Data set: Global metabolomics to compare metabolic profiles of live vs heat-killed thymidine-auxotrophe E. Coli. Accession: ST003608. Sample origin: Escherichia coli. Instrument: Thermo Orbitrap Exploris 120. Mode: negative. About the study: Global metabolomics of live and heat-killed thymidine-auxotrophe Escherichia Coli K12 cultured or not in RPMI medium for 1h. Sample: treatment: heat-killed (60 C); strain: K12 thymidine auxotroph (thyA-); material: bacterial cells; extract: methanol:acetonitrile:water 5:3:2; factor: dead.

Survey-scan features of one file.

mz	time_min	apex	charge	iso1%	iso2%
725.585	2.97	1.7e5	-	-	-
714.428	2.97	1.5e5	-	-	-
631.365	2.97	1.1e5	-	-	-
808.478	2.97	1.0e5	-	-	-
179.071	2.97	8.4e4	-	-	-
285.083	2.97	8.2e4	-	-	-
82.070	2.97	7.2e4	-	-	-
806.480	2.97	2.6e5	-	-	-
134.866	2.97	1.3e5	-	-	-
725.283	2.97	1.2e5	-	-	-
351.087	2.97	1.0e5	-	-	-
65.014	2.97	1.0e5	-	-	-
701.541	2.97	6.9e4	-	-	-
535.403	2.98	1.4e5	-	-	-
457.275	2.98	1.3e5	-	-	-
832.497	2.98	1.2e5	-	-	-
395.239	2.98	8.6e4	-	-	-
118.016	2.98	1.6e5	-	-	-
171.832	2.98	1.4e5	-	-	-
453.271	2.98	1.2e5	-	-	-
169.389	2.98	1.0e5	-	-	-
500.253	2.98	7.8e4	-	-	-
344.170	2.99	2.1e5	-	-	-
89.024	2.99	1.4e5	-	-	-
121.030	2.99	1.2e5	-	-	-
341.161	2.99	1.2e5	-	-	-
75.507	2.99	7.4e4	-	-	-
349.091	2.99	4.6e5	-	-	-
83.025	2.99	4.5e5	-	-	-
501.248	2.99	1.2e5	-	-	-
277.057	2.99	1.0e5	-	-	-
604.354	2.99	9.5e4	-	-	-
694.547	2.99	9.2e4	-	-	-
444.262	3.00	3.1e5	-	-	-
110.899	3.00	1.7e5	-	-	-
157.863	3.00	1.2e5	-	-	-
759.528	3.00	7.9e4	-	-	-
145.033	3.00	7.3e4	-	-	-
581.434	3.00	5.4e5	-	-	-
488.271	3.00	2.8e5	-	-	-
125.900	3.00	2.7e5	-	-	-
365.289	3.00	1.7e5	-	-	-
152.884	3.00	1.5e5	-	-	-
513.303	3.00	1.3e5	-	-	-
769.670	3.00	8.6e4	-	-	-
546.240	3.01	1.2e5	-	-	-
365.240	3.01	1.1e5	-	-	-
277.068	3.01	1.1e5	-	-	-
417.341	3.01	4.5e5	-	-	-
433.167	3.01	3.9e5	-	-	-
65.260	3.01	3.3e5	-	-	-
138.890	3.01	1.7e5	-	-	-
831.576	3.01	1.6e5	-	-	-
597.447	3.01	1.4e5	-	-	-
484.331	3.01	1.1e5	-	-	-
489.265	3.01	1.1e5	-	-	-
126.905	3.01	1.0e5	-	-	-
344.175	3.02	6.4e5	-	-	-
486.274	3.02	6.2e5	-	-	-
495.318	3.02	3.0e5	-	-	-
65.059	3.02	2.7e5	-	-	-
897.813	3.02	2.6e5	1	61	-
417.172	3.02	2.1e5	-	-	-
301.239	3.02	2.1e5	-	-	-
349.073	3.02	2.0e5	-	-	-
582.438	3.02	1.9e5	-	-	-
422.150	3.02	1.8e5	-	-	-
311.981	3.02	1.5e5	-	-	-
669.298	3.02	1.5e5	-	-	-
770.570	3.02	1.1e5	-	-	-
343.181	3.02	9.0e4	-	-	-
443.268	3.02	8.9e4	-	-	-
119.024	3.02	7.0e4	-	-	-
158.871	3.02	5.1e5	-	-	-
407.061	3.02	1.3e5	-	-	-
91.816	3.02	1.3e5	-	-	-
315.189	3.02	9.7e4	-	-	-
716.426	3.02	7.9e4	-	-	-
273.075	3.03	4.3e5	-	-	-
602.357	3.03	2.3e5	-	-	-
561.438	3.03	2.0e5	-	-	-
162.866	3.03	1.4e5	-	-	-
377.299	3.03	8.7e4	-	-	-
663.506	3.03	8.6e4	-	-	-
119.947	3.03	9.4e4	-	-	-
289.070	3.04	2.5e5	-	-	-
766.659	3.04	2.4e5	-	-	-
445.256	3.04	1.8e5	-	-	-
583.431	3.04	1.2e5	-	-	-
229.067	3.04	1.1e5	-	-	-
294.210	3.04	1.0e5	-	-	-
313.192	3.04	2.0e5	-	-	-
127.897	3.04	1.4e5	-	-	-
774.482	3.04	1.3e5	-	-	-
443.225	3.04	8.4e4	-	-	-
797.556	3.05	1.2e5	-	-	-
615.371	3.05	1.0e5	-	-	-
483.328	3.05	3.0e5	-	-	-
127.341	3.05	2.0e5	-	-	-
677.580	3.05	1.5e5	-	-	-
160.869	3.05	1.5e5	-	-	-
457.275	3.05	1.3e5	-	-	-
623.215	3.05	1.2e5	-	-	-
749.624	3.05	1.1e5	-	-	-
160.911	3.05	1.0e5	-	-	-
134.897	3.05	2.5e5	-	-	-
402.142	3.05	2.3e5	-	-	-
481.115	3.05	2.2e5	-	-	-
757.557	3.05	1.5e5	-	-	-
613.549	3.05	1.2e5	-	-	-
577.264	3.05	1.1e5	-	-	-
680.478	3.05	8.3e4	-	-	-
377.237	3.06	5.5e5	1	25	-
755.641	3.06	2.3e5	-	-	-
464.278	3.06	1.1e5	-	-	-
379.082	3.06	1.1e5	-	-	-
365.234	3.06	1.1e5	-	-	-
118.016	3.06	1.0e5	-	-	-
339.206	3.06	9.9e4	-	-	-
187.098	3.06	9.4e4	-	-	-
171.048	3.06	8.6e4	-	-	-
179.071	3.06	8.5e4	-	-	-
714.428	3.06	1.7e5	-	-	-
723.578	3.07	9.2e4	-	-	-
382.264	3.07	7.1e4	-	-	-
79.614	3.07	6.8e4	-	-	-
715.512	3.07	6.7e4	-	-	-
612.547	3.07	5.1e5	-	-	-
756.644	3.07	1.2e5	-	-	-
171.832	3.08	1.4e5	-	-	-
68.996	3.08	1.4e5	-	-	-
150.887	3.08	1.4e5	-	-	-
519.258	3.08	1.2e5	-	-	-
514.358	3.08	5.4e5	-	-	-
444.262	3.08	2.9e5	-	-	-
677.519	3.08	2.4e5	-	-	-
422.151	3.08	2.2e5	-	-	-
509.342	3.08	2.1e5	-	-	-
389.293	3.08	1.5e5	-	-	-
795.584	3.08	1.3e5	-	-	-
91.816	3.08	1.2e5	-	-	-
72.993	3.08	1.2e5	-	-	-
443.226	3.08	9.5e4	-	-	-
690.509	3.09	3.8e5	-	-	-
774.483	3.09	1.8e5	-	-	-
338.237	3.09	1.1e5	-	-	-
740.517	3.09	1.1e5	-	-	-
277.057	3.09	1.1e5	-	-	-
559.308	3.09	1.0e5	-	-	-
298.157	3.09	9.8e4	-	-	-
127.341	3.09	1.8e5	-	-	-
404.139	3.09	9.1e4	-	-	-
546.241	3.09	9.0e4	-	-	-
827.566	3.09	1.9e5	-	-	-
157.863	3.09	1.6e5	-	-	-
423.145	3.09	1.5e5	-	-	-
666.319	3.09	1.4e5	-	-	-
611.329	3.09	1.2e5	-	-	-
169.388	3.09	1.0e5	-	-	-
473.271	3.09	1.0e5	-	-	-
82.972	3.09	1.0e5	-	-	-
509.323	3.09	1.0e5	-	-	-
591.334	3.10	3.0e5	-	-	-
705.580	3.10	2.5e5	-	-	-
703.512	3.10	1.2e5	-	-	-
137.024	3.10	9.9e4	-	-	-
365.294	3.10	9.6e4	-	-	-
691.529	3.10	9.5e4	-	-	-
480.119	3.10	9.3e4	-	-	-
824.647	3.10	8.2e4	-	-	-
596.348	3.10	2.3e5	-	-	-
396.296	3.10	1.3e5	-	-	-
525.357	3.10	1.2e5	-	-	-
821.567	3.10	8.9e4	-	-	-
694.547	3.11	1.2e5	-	-	-
169.389	3.11	1.2e5	-	-	-
91.567	3.11	7.2e4	-	-	-
604.355	3.11	1.1e5	-	-	-
377.299	3.11	9.2e4	-	-	-
110.976	3.11	8.4e4	-	-	-
759.526	3.12	1.1e5	-	-	-
341.044	3.12	1.9e5	-	-	-
127.341	3.12	1.7e5	-	-	-
91.816	3.12	1.2e5	-	-	-
798.593	3.12	1.1e5	-	-	-
419.133	3.12	1.1e5	-	-	-
168.989	3.12	8.6e4	-	-	-
687.480	3.12	8.5e4	-	-	-
768.667	3.13	3.1e5	-	-	-
72.943	3.13	1.6e5	-	-	-
707.578	3.13	1.4e5	-	-	-
361.278	3.13	1.2e5	-	-	-
395.239	3.13	1.2e5	-	-	-
684.551	3.13	1.2e5	-	-	-
410.295	3.13	1.2e5	-	-	-
397.235	3.13	9.9e4	-	-	-
425.213	3.13	8.6e4	-	-	-
753.642	3.13	7.4e4	-	-	-
83.025	3.13	5.5e5	-	-	-
336.966	3.14	1.0e5	-	-	-
